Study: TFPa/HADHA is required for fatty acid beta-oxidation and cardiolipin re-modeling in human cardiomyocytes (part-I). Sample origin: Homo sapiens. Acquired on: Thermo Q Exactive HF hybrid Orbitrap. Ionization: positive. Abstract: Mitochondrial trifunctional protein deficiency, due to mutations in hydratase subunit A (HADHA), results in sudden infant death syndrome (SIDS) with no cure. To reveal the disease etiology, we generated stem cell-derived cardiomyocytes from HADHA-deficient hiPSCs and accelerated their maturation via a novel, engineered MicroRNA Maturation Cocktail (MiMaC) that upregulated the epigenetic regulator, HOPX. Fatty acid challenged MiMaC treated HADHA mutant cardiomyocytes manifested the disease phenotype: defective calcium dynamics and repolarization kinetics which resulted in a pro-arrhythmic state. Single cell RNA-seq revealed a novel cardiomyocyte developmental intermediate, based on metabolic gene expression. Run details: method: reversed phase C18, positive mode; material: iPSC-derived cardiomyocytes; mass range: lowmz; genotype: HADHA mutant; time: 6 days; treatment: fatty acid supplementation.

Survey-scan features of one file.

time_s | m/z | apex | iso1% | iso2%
344 | 194.117 | 3.5e5 | - | -
344 | 188.141 | 2.9e5 | - | -
344 | 188.387 | 2.7e5 | - | -
344 | 188.392 | 1.6e5 | - | -
344 | 186.648 | 1.7e6 | - | -
344 | 186.653 | 1.0e6 | 13 | -
344 | 748.530 | 9.0e5 | 54 | -
344 | 186.899 | 7.6e5 | - | -
344 | 515.412 | 7.1e5 | 48 | -
344 | 186.904 | 5.7e5 | - | -
344 | 188.136 | 4.7e5 | - | -
344 | 540.543 | 3.9e5 | - | -
344 | 772.574 | 2.3e5 | - | -
344 | 181.633 | 2.1e5 | - | -
344 | 187.150 | 1.7e5 | - | -
344 | 125.000 | 1.7e5 | - | -
345 | 808.623 | 2.5e5 | - | -
346 | 800.616 | 1.8e6 | - | -
346 | 792.589 | 6.3e5 | 56 | -
346 | 756.553 | 3.2e5 | - | -
347 | 865.575 | 5.0e5 | - | -
347 | 200.074 | 4.2e5 | - | -
348 | 733.594 | 3.7e5 | - | -
348 | 781.587 | 1.9e5 | - | -
348 | 209.660 | 1.5e5 | - | -
348 | 860.614 | 1.0e6 | 59 | -
348 | 847.690 | 8.0e5 | 63 | 18
348 | 698.510 | 5.1e5 | 51 | -
348 | 784.621 | 4.2e5 | 56 | -
348 | 325.220 | 4.1e5 | - | -
348 | 166.098 | 3.8e5 | - | -
348 | 209.654 | 2.4e5 | - | -
348 | 146.063 | 1.7e5 | - | -
349 | 818.603 | 1.2e6 | 52 | -
349 | 864.572 | 8.5e5 | - | -
349 | 191.070 | 7.5e5 | - | -
349 | 800.556 | 5.0e5 | 47 | 18
349 | 732.590 | 4.7e5 | - | -
349 | 199.152 | 2.0e5 | - | -
349 | 279.177 | 1.9e5 | - | -
349 | 193.152 | 1.6e5 | - | -
349 | 199.157 | 1.5e5 | - | -
349 | 639.639 | 1.1e6 | 46 | -
349 | 596.572 | 9.1e5 | - | -
349 | 352.248 | 5.1e5 | - | -
349 | 653.656 | 5.0e5 | 42 | -
349 | 436.342 | 5.0e5 | 30 | -
349 | 413.266 | 4.9e5 | - | -
349 | 590.491 | 3.0e5 | - | -
349 | 350.254 | 2.9e5 | - | -
349 | 634.541 | 2.3e5 | - | -
349 | 138.131 | 2.0e5 | - | -
349 | 165.860 | 2.0e5 | - | -
350 | 685.436 | 1.2e6 | 53 | 12
350 | 1126.044 | 1.2e6 | 78 | 28
350 | 736.543 | 9.6e5 | 52 | 11
350 | 707.491 | 8.1e5 | - | -
350 | 124.087 | 3.5e5 | - | -
350 | 130.164 | 1.9e5 | - | -
350 | 1104.062 | 1.8e5 | - | -
350 | 187.636 | 1.7e5 | - | -
350 | 317.115 | 2.0e5 | - | -
350 | 682.487 | 1.0e6 | - | -
350 | 597.574 | 4.2e5 | - | -
350 | 187.057 | 3.4e5 | - | -
350 | 464.373 | 2.0e5 | - | -
350 | 210.058 | 1.7e5 | - | -
350 | 214.146 | 1.6e5 | - | -
351 | 746.507 | 4.2e5 | 57 | -
351 | 125.107 | 3.6e5 | - | -
351 | 722.528 | 2.5e5 | - | -
351 | 142.004 | 1.9e5 | - | -
351 | 247.167 | 1.7e5 | - | -
351 | 823.640 | 1.1e6 | 26 | -
351 | 540.535 | 6.7e5 | 41 | -
351 | 188.055 | 4.2e5 | - | -
351 | 152.047 | 2.8e5 | - | -
351 | 323.196 | 1.9e5 | - | -
351 | 371.240 | 1.6e5 | - | -
352 | 478.389 | 1.3e6 | - | -
352 | 794.568 | 1.2e6 | - | -
352 | 792.552 | 5.6e5 | 46 | -
352 | 492.405 | 4.1e5 | - | -
352 | 167.034 | 3.0e5 | - | -
352 | 462.298 | 1.8e5 | - | -
352 | 415.211 | 1.7e5 | - | -
352 | 338.342 | 1.7e5 | - | -
352 | 561.524 | 2.7e5 | - | -
352 | 683.489 | 1.7e5 | - | -
352 | 195.123 | 2.7e5 | - | -
352 | 265.143 | 2.5e5 | - | -
352 | 608.526 | 1.9e5 | - | -
353 | 834.599 | 1.5e6 | 61 | 14
353 | 781.621 | 9.5e5 | 58 | -
353 | 795.573 | 6.9e5 | - | -
353 | 732.554 | 6.7e5 | 35 | -
353 | 175.632 | 6.7e5 | - | -
353 | 734.605 | 5.1e5 | 45 | -
353 | 175.637 | 4.1e5 | - | -
353 | 810.601 | 4.0e5 | - | -
353 | 175.883 | 2.8e5 | - | -
353 | 789.649 | 2.2e5 | - | -
353 | 175.888 | 1.7e5 | - | -
353 | 758.606 | 1.5e6 | - | -
353 | 203.150 | 1.2e6 | - | -
353 | 740.559 | 9.6e5 | - | -
353 | 189.906 | 7.4e5 | - | -
353 | 678.543 | 7.1e5 | 35 | -
353 | 203.156 | 6.5e5 | - | -
353 | 203.401 | 5.3e5 | - | -
353 | 189.911 | 4.5e5 | - | -
353 | 180.159 | 4.3e5 | - | -
353 | 203.407 | 3.4e5 | - | -
353 | 209.655 | 1.5e5 | - | -
355 | 188.387 | 6.2e5 | - | -
355 | 188.392 | 3.9e5 | - | -
355 | 826.632 | 3.8e5 | - | -
355 | 611.539 | 3.8e5 | - | -
355 | 484.282 | 3.1e5 | - | -
355 | 190.162 | 2.3e5 | - | -
355 | 188.136 | 1.2e6 | - | -
355 | 864.648 | 1.1e6 | 51 | 13
355 | 188.142 | 7.6e5 | - | -
355 | 741.562 | 4.4e5 | - | -
355 | 732.590 | 4.2e5 | - | -
355 | 190.157 | 3.7e5 | - | -
356 | 224.201 | 2.6e5 | - | -
356 | 194.640 | 1.5e5 | - | -
356 | 796.522 | 2.3e5 | - | -
357 | 639.659 | 3.9e5 | - | -
357 | 767.577 | 3.4e5 | - | -
357 | 182.137 | 2.7e5 | - | -
357 | 706.565 | 2.6e5 | - | -
357 | 804.591 | 1.5e5 | - | -
357 | 190.652 | 1.4e6 | - | -
357 | 750.539 | 1.3e6 | 45 | -
357 | 800.556 | 1.1e6 | 47 | -
357 | 190.897 | 1.1e6 | - | -
357 | 798.591 | 9.6e5 | - | -
357 | 190.903 | 6.3e5 | - | -
357 | 638.656 | 5.1e5 | - | -
357 | 479.392 | 5.1e5 | - | -
357 | 492.405 | 4.2e5 | 27 | -
357 | 194.118 | 3.6e5 | - | -
357 | 788.994 | 3.4e5 | - | -
357 | 652.672 | 3.3e5 | - | -
357 | 737.509 | 2.5e5 | - | -
357 | 191.148 | 2.4e5 | - | -
358 | 774.093 | 3.2e5 | - | -
358 | 214.080 | 7.4e5 | - | -
358 | 258.098 | 2.3e5 | - | -
358 | 142.004 | 1.9e5 | - | -
358 | 302.144 | 2.8e5 | - | -
359 | 833.650 | 1.3e6 | 56 | -
359 | 807.635 | 4.7e5 | - | -
359 | 798.092 | 3.9e5 | - | -
359 | 338.233 | 2.9e5 | - | -
359 | 782.567 | 4.9e5 | - | -
359 | 787.100 | 4.5e5 | - | -
359 | 832.653 | 3.6e5 | - | -
359 | 868.556 | 3.1e5 | - | -
359 | 413.266 | 3.0e5 | - | -
359 | 125.000 | 2.7e5 | - | -
359 | 226.217 | 2.0e5 | - | -
360 | 826.569 | 5.7e5 | 58 | -
360 | 840.571 | 2.8e5 | - | -
361 | 197.407 | 1.7e6 | - | -
361 | 799.603 | 1.7e6 | 130 | -
361 | 734.604 | 4.6e5 | - | -
361 | 878.583 | 4.5e5 | 55 | -
361 | 756.580 | 1.9e5 | - | -
361 | 816.357 | 1.8e5 | - | -
361 | 783.551 | 1.7e5 | - | -
361 | 304.210 | 4.7e5 | - | -
361 | 780.591 | 1.1e6 | 41 | -
361 | 184.073 | 9.2e5 | - | -
361 | 1193.410 | 3.8e5 | 167 | -
362 | 844.607 | 4.9e5 | 81 | -
362 | 814.673 | 4.9e5 | - | -
362 | 801.111 | 4.3e5 | - | -
362 | 762.229 | 3.4e5 | - | -
363 | 638.655 | 7.1e5 | - | -
363 | 827.634 | 5.5e5 | - | -
363 | 233.112 | 4.0e5 | - | -
363 | 762.258 | 3.6e5 | - | -
363 | 813.119 | 3.0e5 | - | -
363 | 203.660 | 2.3e5 | - | -
363 | 652.672 | 2.7e5 | - | -
364 | 214.100 | 8.6e5 | - | -
364 | 740.559 | 5.7e5 | - | -
364 | 214.105 | 4.7e5 | - | -
364 | 826.633 | 8.1e5 | - | -
364 | 639.659 | 3.7e5 | - | -
364 | 629.550 | 3.3e5 | - | -
364 | 203.654 | 3.1e5 | - | -
365 | 192.639 | 5.8e5 | - | -
365 | 192.644 | 3.7e5 | - | -
365 | 192.890 | 3.1e5 | - | -
365 | 767.578 | 2.3e5 | - | -
365 | 203.905 | 1.9e5 | - | -
